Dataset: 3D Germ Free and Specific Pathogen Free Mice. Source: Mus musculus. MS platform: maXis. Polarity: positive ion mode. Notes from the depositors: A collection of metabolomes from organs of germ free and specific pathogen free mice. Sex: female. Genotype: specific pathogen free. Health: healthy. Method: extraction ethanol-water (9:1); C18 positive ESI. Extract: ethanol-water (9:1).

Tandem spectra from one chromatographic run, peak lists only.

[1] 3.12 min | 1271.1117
76.014;12  80.945;10  106.065;17  149.146;12  160.038;13  174.059;12  191.079;14  192.044;15  193.047;13  196.036;13  204.008;12  204.196;11  260.130;11  291.194;11  333.097;23  335.110;10  350.117;100  351.117;45  352.109;17  352.124;12  372.102;12  394.079;9  411.062;9  466.364;12  809.821;10  921.999;10  922.053;11  1234.738;13

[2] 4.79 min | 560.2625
118.997;11  131.050;16  133.093;13  169.060;18  213.991;17  225.990;11  234.815;11  265.178;12  265.211;17  270.030;12  285.084;16  292.196;15  295.235;14  306.847;13  323.099;15  337.210;11  338.249;12  400.101;16  419.032;14  457.117;13  470.396;13  481.393;14  497.909;14  506.247;13  536.238;11  539.230;13  542.258;12  560.260;100

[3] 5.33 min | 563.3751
140.068;9  152.000;9  154.992;8  190.024;7  190.970;9  191.108;9  199.020;8  220.091;8  232.873;8  243.078;7  247.083;8  268.878;8  356.016;7  372.936;9  373.186;7  384.815;6  399.207;7  405.235;7  410.188;9  416.951;7  423.103;7  451.203;6  459.470;8  461.988;7  509.508;8  523.572;7  541.078;7  563.374;100

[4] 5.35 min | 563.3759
110.071;8  115.962;9  136.922;9  159.075;8  184.032;7  225.085;10  259.060;11  267.153;7  281.024;12  319.038;7  333.021;9  333.929;8  340.077;8  346.995;7  367.067;11  373.036;9  380.281;7  404.475;11  424.211;9  447.003;7  459.760;10  472.148;9  495.229;7  498.011;9  534.297;8  534.950;7  561.345;9  563.379;100

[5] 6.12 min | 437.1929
131.003;9  149.129;10  150.102;14  165.062;14  184.070;10  184.135;13  197.089;15  227.034;11  249.087;11  251.127;14  272.043;10  282.272;15  303.118;22  306.865;11  318.815;10  338.211;9  339.213;14  341.237;15  343.120;12  360.807;14  371.204;12  389.034;11  392.141;11  398.191;11  407.423;15  411.167;16  431.126;14  437.193;100

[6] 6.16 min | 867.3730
101.106;4  113.059;4  201.123;4  295.915;4  315.000;3  342.825;5  399.235;4  419.195;3  437.197;5  438.192;3  446.197;4  453.167;100  453.407;4  454.172;15  454.244;4  455.171;19  455.238;4  456.173;7  456.893;5  467.460;3  507.187;4  573.096;4  662.144;4  758.982;3  769.913;3  809.075;3  824.202;3  829.055;4

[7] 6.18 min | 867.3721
104.106;5  284.882;5  322.863;5  338.960;5  391.732;5  410.136;5  428.365;5  437.192;11  453.168;100  453.274;7  454.169;31  454.791;5  455.167;18  455.228;4  456.168;6  485.519;4  556.205;4  585.088;5  600.785;5  673.264;4  681.085;4  701.942;4  729.869;4  743.161;6  783.035;4  785.897;5  832.308;5  850.042;5

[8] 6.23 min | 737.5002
136.072;8  156.075;8  172.948;8  184.072;12  222.997;12  227.058;15  243.133;8  274.988;9  325.239;14  349.055;10  350.255;9  356.766;9  430.111;10  437.198;22  438.183;8  439.199;12  459.087;9  476.876;12  496.734;8  510.999;10  521.128;11  589.168;10  617.065;10  664.191;10  680.229;11  697.020;9  735.572;9  737.504;100

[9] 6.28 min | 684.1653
185.126;17  189.151;12  261.710;11  333.188;11  367.243;14  437.178;12  458.253;17  498.168;11  499.139;12  500.170;16  501.184;12  516.894;13  521.139;35  553.036;13  553.181;13  592.179;34  593.219;12  594.166;71  595.179;21  612.174;15  628.122;11  637.167;15  638.157;17  639.167;17  655.170;13  656.170;100  657.169;58  657.258;13

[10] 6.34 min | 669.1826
154.130;13  162.080;10  163.076;9  289.014;10  361.173;16  431.175;10  437.817;10  469.133;9  482.846;9  517.011;12  518.318;9  519.151;12  534.748;13  557.168;11  565.115;9  583.042;12  594.182;12  611.169;10  613.087;10  614.179;42  615.085;10  616.177;100  617.293;17  618.191;10  620.646;10  634.179;12  654.157;10  663.110;11

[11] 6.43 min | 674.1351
284.152;4  498.161;4  519.133;4  521.136;13  522.142;4  539.157;4  551.242;4  557.162;12  558.164;7  588.956;4  594.163;10  595.159;4  596.177;6  605.015;4  608.950;4  614.179;19  615.197;4  616.174;100  616.577;4  617.182;30  618.182;13  618.296;4  632.165;6  638.147;5  654.207;5  656.168;17  657.171;4  658.191;5

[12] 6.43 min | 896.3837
155.010;5  155.079;4  167.101;4  245.056;4  361.097;4  401.216;3  580.884;4  613.255;3  614.186;15  615.181;4  615.237;3  616.088;4  616.177;100  616.256;4  616.286;5  616.993;5  617.064;5  617.181;64  617.305;4  618.179;7  621.701;3  656.146;4  705.068;3  718.608;4  753.117;4  810.959;3  812.466;3  845.759;4

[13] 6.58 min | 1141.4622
164.919;8  281.204;12  509.787;13  520.353;8  529.964;8  551.607;10  570.249;8  571.252;12  575.345;13  580.525;8  588.633;7  610.325;10  616.100;12  616.177;100  616.288;11  617.178;47  618.176;24  619.181;12  663.285;12  707.345;11  760.072;12  863.075;10  968.997;12  988.343;8  1013.948;8  1096.469;8  1137.116;8  1137.516;8

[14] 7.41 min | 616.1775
125.098;7  135.079;10  136.936;7  149.022;10  155.111;8  167.981;9  184.078;8  209.022;12  283.927;8  304.917;7  320.225;10  348.999;9  372.806;9  396.970;7  421.232;8  465.764;7  474.322;10  483.235;8  499.227;8  511.152;8  520.162;7  557.163;38  557.212;13  557.255;8  558.174;8  571.298;9  614.183;7  616.178;100

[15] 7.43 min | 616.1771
104.104;12  125.034;10  137.020;9  137.099;13  150.053;11  163.145;11  173.014;11  279.138;12  293.005;11  321.201;13  337.206;10  388.842;12  402.475;11  439.162;12  444.263;10  498.149;9  503.277;9  517.179;11  528.163;11  543.151;9  555.174;18  556.182;9  557.165;33  560.268;10  614.187;29  614.252;14  614.373;14  616.179;100

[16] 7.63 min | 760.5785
104.112;11  114.058;20  123.054;12  146.983;12  157.065;9  184.075;100  185.078;12  215.068;9  261.044;16  283.016;8  389.186;10  392.286;9  465.360;8  477.175;11  522.285;12  553.281;8  581.367;11  597.792;11  602.335;10  602.379;10  612.958;8  623.381;8  661.293;11  682.340;10  692.351;9  699.373;11  723.475;9  758.581;8

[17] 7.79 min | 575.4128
95.092;11  104.998;11  133.067;8  133.102;9  181.024;10  184.073;8  185.074;10  215.092;11  221.048;14  247.111;6  285.144;6  295.163;9  296.045;9  326.919;6  339.209;7  341.240;6  393.323;7  405.231;8  443.136;10  469.749;7  474.245;7  476.863;5  478.766;7  480.115;5  488.286;10  555.249;6  573.351;8  575.410;100

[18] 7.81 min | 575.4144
95.088;12  154.935;9  173.008;12  176.049;8  184.067;11  212.030;10  215.092;9  215.130;11  242.904;8  243.288;10  315.180;10  319.226;8  337.275;10  341.149;8  344.243;9  350.974;9  362.939;8  375.204;13  383.241;10  405.227;10  414.333;9  436.749;10  450.228;10  455.130;8  491.238;8  573.438;9  573.891;12  575.413;100

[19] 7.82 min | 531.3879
84.021;13  133.097;8  210.998;9  230.000;9  247.136;10  253.159;8  261.086;7  291.235;5  292.971;8  297.233;9  329.050;12  329.133;6  348.257;8  366.180;8  376.226;9  383.758;8  385.119;5  393.331;9  430.210;7  438.137;6  441.197;6  443.249;11  473.349;6  479.258;9  490.899;7  492.146;6  514.221;7  531.386;100

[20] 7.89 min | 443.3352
100.992;16  129.143;12  149.134;9  175.012;13  222.045;7  229.036;7  247.236;11  283.241;10  285.295;11  291.228;11  329.057;8  347.853;10  403.157;11  432.237;6  441.264;9  443.334;100

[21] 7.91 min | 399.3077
81.068;11  107.086;14  144.873;10  147.126;9  158.033;12  164.926;11  165.082;16  173.998;15  182.085;9  183.028;7  185.010;11  185.053;9  281.084;10  283.265;12  296.282;15  339.817;6  340.231;7  357.243;8  397.243;8  399.307;100

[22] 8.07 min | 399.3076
121.113;11  132.044;7  136.002;7  137.094;12  161.001;6  164.932;12  173.996;8  175.033;12  176.065;10  187.005;12  187.105;13  194.087;8  213.956;10  216.075;9  235.135;10  243.208;11  273.099;7  286.145;9  287.185;14  296.289;8  328.942;11  339.216;11  340.352;14  355.138;13  361.203;16  399.306;100

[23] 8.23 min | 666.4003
123.889;8  123.905;9  125.000;12  142.936;9  173.079;9  183.003;9  184.075;100  185.078;9  199.137;9  232.057;12  233.012;10  257.871;10  283.297;11  285.151;8  302.845;8  307.272;9  376.654;9  380.145;9  380.940;8  417.905;9  481.387;20  482.391;14  513.297;9  521.191;9  538.071;9  648.323;8  664.414;12  664.486;9

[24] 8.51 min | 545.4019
95.086;11  129.067;7  129.885;6  137.059;11  160.973;13  211.053;7  211.972;6  249.162;9  251.120;10  283.258;8  331.217;12  340.279;6  341.310;6  343.219;8  350.758;8  375.251;5  385.220;12  412.728;5  431.192;8  462.133;9  478.340;6  485.330;6  503.344;8  511.341;4  543.364;8  545.397;100

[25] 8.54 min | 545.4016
107.966;11  139.075;13  150.977;9  217.994;10  242.291;10  251.152;11  278.792;5  287.199;11  287.280;10  353.268;8  353.836;9  370.931;8  424.908;14  455.775;11  479.314;7  487.373;15  489.288;8  507.088;10  525.361;8  543.365;7  545.408;100

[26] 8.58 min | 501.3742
108.066;14  132.010;11  152.940;9  159.085;17  164.939;12  172.131;10  194.946;8  198.860;12  219.137;9  259.025;9  269.136;8  311.204;12  323.907;11  373.289;13  399.243;10  401.163;10  413.298;11  433.155;11  443.312;8  451.271;10  457.257;8  459.329;8  476.260;12  482.274;10  484.153;6  498.286;12  498.508;16  501.375;100

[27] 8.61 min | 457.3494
83.085;9  111.078;13  147.118;10  167.932;10  173.137;10  175.035;13  200.126;10  200.996;12  214.102;9  218.834;13  227.130;9  257.106;12  261.122;12  265.243;8  285.255;7  301.981;5  322.145;6  328.289;11  363.947;17  411.134;8  411.291;8  429.933;9  455.314;7  457.348;100

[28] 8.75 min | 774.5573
84.872;9  107.086;13  184.074;100  185.077;10  186.115;17  188.034;10  201.086;9  246.162;9  247.045;10  255.172;9  264.163;10  313.964;9  317.212;9  357.882;10  370.805;10  386.298;9  394.116;9  395.321;10  407.234;9  409.251;9  519.269;9  574.363;10  697.089;10  715.457;10  716.367;10  731.148;9  755.541;11  771.508;10

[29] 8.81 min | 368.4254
96.085;7  98.110;7  121.106;15  140.071;12  156.021;11  161.989;11  166.165;15  176.118;9  178.044;15  183.189;20  184.073;12  184.162;9  250.271;10  258.978;7  261.132;9  264.270;12  266.264;9  267.274;8  278.766;8  294.245;10  324.014;5  324.329;59  325.330;26  347.345;15  353.971;8  368.424;100

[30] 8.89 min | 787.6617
80.871;6  87.043;6  104.110;7  116.912;6  124.995;6  133.086;6  146.981;6  184.073;100  185.077;16  203.121;5  237.219;6  313.266;5  351.275;6  354.288;5  401.291;5  409.238;5  420.869;6  427.292;6  443.262;6  503.362;5  601.514;5  603.534;5  647.003;5  739.756;5  750.467;5  772.292;5  783.552;5  787.671;9

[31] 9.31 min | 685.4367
117.091;12  117.112;10  118.098;16  133.083;10  135.003;9  140.957;12  184.071;18  184.885;14  203.064;11  208.229;12  210.110;12  234.179;12  254.052;14  306.116;11  313.178;12  361.301;12  381.298;10  381.333;13  384.023;9  389.247;16  391.221;13  445.210;12  446.713;10  490.353;12  500.263;11  511.264;14  572.031;11  685.436;100

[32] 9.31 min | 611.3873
87.046;17  115.078;13  157.120;12  159.075;11  167.088;11  200.123;13  203.126;35  205.129;13  258.155;18  287.142;11  288.963;15  299.313;12  309.136;11  341.314;11  351.242;13  359.202;11  382.300;17  429.926;10  437.206;11  459.146;11  476.295;12  478.340;11  492.323;11  530.408;12  588.391;15  608.896;14  609.396;14  611.386;100

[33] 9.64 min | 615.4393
158.964;8  184.893;12  193.196;12  239.139;9  284.835;13  308.028;11  312.296;9  323.835;9  328.203;9  334.874;11  345.761;9  384.234;9  404.259;11  449.090;12  449.469;18  464.863;10  469.210;11  473.167;10  487.320;9  505.344;8  507.298;9  515.304;11  550.570;9  571.484;9  613.331;9  613.430;11  613.480;9  615.443;100

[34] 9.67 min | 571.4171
176.060;7  181.086;7  184.885;8  233.073;9  251.126;8  283.257;7  284.295;7  289.166;7  312.302;11  333.188;6  337.165;7  339.183;7  341.325;6  345.234;7  398.282;8  405.327;9  408.301;6  408.856;8  431.332;11  445.336;6  457.873;7  509.311;8  527.313;9  527.395;9  529.396;7  568.565;6  569.579;10  571.417;100

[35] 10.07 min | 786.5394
117.091;54  124.087;24  133.086;20  175.135;30  184.074;100  186.127;61  198.118;20  231.162;23  233.175;45  244.169;81  254.173;29  284.817;25  339.246;23  342.336;25  351.220;25  467.357;23  479.228;26  542.841;25  595.792;21  617.170;20  698.927;25  753.532;22  756.591;21  763.825;22  783.567;29  784.077;36  784.591;33  786.540;63

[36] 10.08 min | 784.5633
117.097;17  121.104;19  124.089;24  157.122;15  157.140;18  170.093;22  175.134;28  184.075;100  185.079;18  186.123;34  215.143;39  235.193;16  244.170;14  245.177;26  272.184;19  273.189;19  291.215;18  292.221;16  505.340;15  563.368;14  578.687;15  603.536;14  616.163;22  664.458;16  699.863;16  701.715;18  780.540;15  782.570;41

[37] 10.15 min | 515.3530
121.106;6  152.036;7  162.903;6  166.090;7  184.888;9  208.017;6  218.084;6  255.877;7  269.109;6  319.812;9  354.210;5  364.781;5  373.896;6  408.795;5  421.456;6  426.801;6  442.463;6  469.315;13  471.383;5  472.307;6  485.448;6  489.794;6  490.815;6  513.081;5  513.216;5  513.412;100  513.512;10  515.355;24

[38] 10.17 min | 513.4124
175.984;13  184.886;8  190.871;18  225.014;6  228.231;9  256.260;9  278.935;9  280.864;8  309.807;8  318.783;8  319.806;6  336.798;12  347.267;8  350.248;9  381.814;12  387.921;8  393.982;14  408.780;9  417.751;6  426.784;10  430.301;7  453.236;8  459.372;7  469.321;11  470.314;8  471.258;8  510.559;7  513.412;100

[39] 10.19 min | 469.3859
121.106;10  137.129;10  142.944;8  161.130;8  181.973;9  184.888;7  186.888;7  223.868;10  240.269;12  242.174;10  245.797;8  254.874;7  270.246;9  271.325;10  294.218;7  304.977;9  327.189;7  329.321;9  353.145;10  356.099;11  379.232;10  389.265;11  411.401;10  412.935;8  425.285;8  435.363;11  435.425;10  469.385;100

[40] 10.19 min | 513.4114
89.058;14  90.976;15  134.014;10  136.079;11  161.127;12  208.887;14  222.970;12  230.257;12  286.041;9  319.795;13  389.148;10  397.791;11  398.814;10  400.666;11  410.208;9  426.824;9  427.802;11  443.079;9  453.791;11  455.954;11  465.228;10  468.523;16  469.313;15  470.400;12  493.320;9  511.343;10  511.571;10  513.409;100

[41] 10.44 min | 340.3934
93.073;13  97.062;11  169.013;13  186.983;11  295.211;11  296.325;8  340.391;100

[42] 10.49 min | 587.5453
90.979;11  94.073;12  116.099;15  132.987;11  133.086;12  149.054;10  175.146;9  184.886;9  189.014;10  245.121;10  260.984;8  296.963;10  297.165;9  297.281;8  321.151;10  321.194;11  347.416;9  350.818;10  418.186;10  435.413;10  455.360;10  487.343;9  528.323;11  565.359;10  584.418;18  585.411;8  585.469;9  587.547;100

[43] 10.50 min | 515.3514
116.069;11  174.941;14  177.021;12  181.951;10  184.890;26  200.115;12  242.850;9  253.042;13  284.826;12  319.791;10  320.791;14  342.773;10  345.144;12  347.189;9  354.805;9  357.141;10  359.953;11  363.797;9  373.685;11  378.326;13  379.677;12  397.802;10  406.989;10  411.276;16  433.175;10  469.320;11  473.239;13  515.353;100

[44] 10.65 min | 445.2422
95.084;8  109.097;10  181.946;13  182.902;6  184.888;10  184.988;14  216.134;9  269.136;8  298.001;5  333.116;11  341.201;15  343.776;5  353.227;14  357.191;8  366.984;12  399.236;43  400.234;9  401.176;5  402.264;6  431.882;7  443.299;21  443.374;14  445.241;100

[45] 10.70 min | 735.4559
87.080;17  109.101;16  117.089;17  168.912;12  184.073;21  184.094;17  185.118;21  190.898;16  215.147;15  247.103;13  260.088;12  275.743;16  287.091;13  343.225;14  359.131;13  372.226;12  390.261;13  413.341;15  416.699;13  438.278;19  440.691;12  596.383;14  655.255;12  670.460;15  690.454;14  733.494;19  733.546;12  735.448;100

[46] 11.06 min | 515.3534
133.093;13  152.071;13  176.066;11  183.960;16  193.050;13  213.015;10  229.883;12  233.152;19  283.266;11  295.098;11  295.136;13  309.818;12  318.795;11  325.802;12  351.246;12  354.819;17  368.894;11  381.791;12  404.967;13  411.268;10  426.807;16  430.986;12  469.313;19  471.375;11  471.405;10  474.016;11  513.235;16  515.360;100

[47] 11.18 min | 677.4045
80.948;18  81.034;21  132.982;14  142.936;15  158.964;15  184.904;14  198.857;14  208.898;16  218.922;16  242.845;14  273.185;15  296.904;13  331.202;13  346.038;16  466.081;14  466.935;13  480.298;16  495.229;15  585.188;14  608.380;13  618.305;15  631.378;16  634.018;13  673.222;14  673.593;17  675.438;17  675.506;17  677.405;100

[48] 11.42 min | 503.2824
80.954;11  98.915;8  105.005;13  148.029;14  158.962;11  162.992;14  176.066;18  184.886;12  185.880;16  185.974;8  187.160;8  232.909;10  242.848;9  248.034;10  270.079;10  278.972;7  353.212;8  369.826;10  415.240;7  417.199;7  437.196;12  443.350;8  457.279;9  458.317;13  459.275;13  487.312;12  501.378;18  503.282;100

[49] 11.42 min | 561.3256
90.977;14  107.969;14  132.983;16  135.017;13  138.064;14  158.967;13  162.060;19  216.927;13  225.118;12  249.156;12  262.934;14  273.086;12  277.278;12  284.816;19  298.029;13  325.939;13  330.863;12  351.939;13  358.951;12  395.926;13  400.945;13  465.215;14  504.273;14  533.374;16  559.382;55  559.436;17  559.521;89  561.328;100

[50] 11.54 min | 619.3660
135.003;11  152.081;15  153.129;13  158.962;14  208.898;16  228.089;11  231.107;11  244.925;14  245.112;16  260.961;12  286.909;11  295.091;12  310.903;13  341.854;14  357.243;11  365.305;13  404.806;12  412.986;11  419.007;11  470.658;11  485.172;12  505.670;13  573.360;18  616.582;15  617.336;12  617.401;15  617.633;12  619.362;100

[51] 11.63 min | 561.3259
120.986;13  142.934;13  158.961;18  162.997;23  169.930;16  218.922;14  222.967;11  226.951;12  228.958;17  292.968;11  296.860;16  371.158;11  373.002;14  384.733;13  421.216;16  445.102;11  448.943;15  500.984;13  507.353;16  513.308;15  515.440;13  536.856;19  558.111;17  558.491;12  558.548;15  559.380;56  559.518;84  561.321;100
